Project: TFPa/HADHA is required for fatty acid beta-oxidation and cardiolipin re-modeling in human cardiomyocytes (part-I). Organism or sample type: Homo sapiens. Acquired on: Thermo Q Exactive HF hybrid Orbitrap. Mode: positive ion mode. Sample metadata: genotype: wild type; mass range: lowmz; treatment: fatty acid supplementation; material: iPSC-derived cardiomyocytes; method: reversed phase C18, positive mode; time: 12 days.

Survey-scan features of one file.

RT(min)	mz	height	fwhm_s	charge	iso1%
8.04	214.0322	2.0e5	3	-	-
8.04	142.9964	1.7e5	3	-	-
8.05	708.5182	1.7e5	7	-	-
8.06	705.5173	1.0e6	8	-	-
8.06	350.2543	3.2e5	44	-	-
8.06	732.5353	2.0e5	5	-	-
8.06	763.4751	1.8e5	2	-	-
8.06	925.7111	3.3e5	3	1	80
8.06	130.1648	2.7e5	5	-	-
8.06	663.4533	2.5e5	10	-	-
8.06	1037.8355	2.3e5	3	1	84
8.07	750.5579	2.4e5	5	1	57
8.09	197.1676	1.4e5	3	-	-
8.09	200.1920	1.3e5	5	-	-
8.09	450.3582	1.3e5	5	-	-
8.10	676.6606	1.4e5	4	-	-
8.11	214.1092	3.4e5	4	-	-
8.11	214.9524	1.9e5	5	-	-
8.11	196.1803	1.8e5	4	-	-
8.11	608.6332	1.4e5	4	-	-
8.11	698.6423	1.3e5	4	-	-
8.12	226.2166	2.2e5	10	-	-
8.12	196.1592	1.8e5	5	-	-
8.12	214.0672	1.4e5	7	-	-
8.12	214.1444	1.4e5	7	-	-
8.12	279.1358	1.3e5	6	-	-
8.13	213.2283	1.3e5	3	-	-
8.15	632.6341	6.4e5	4	1	53
8.15	737.7492	2.5e5	4	1	60
8.15	751.7641	1.6e5	3	-	-
8.15	480.3957	1.3e5	6	-	-
8.17	635.6528	2.1e5	4	-	-
8.17	149.0164	2.0e5	4	-	-
8.17	339.2363	1.4e5	3	-	-
8.18	130.1534	2.1e5	6	-	-
8.19	130.1658	2.0e5	2	-	-
8.20	634.6498	4.8e5	4	-	-
8.20	198.1767	2.5e5	4	-	-
8.20	580.2960	2.3e5	7	-	-
8.20	721.7546	1.6e5	4	-	-
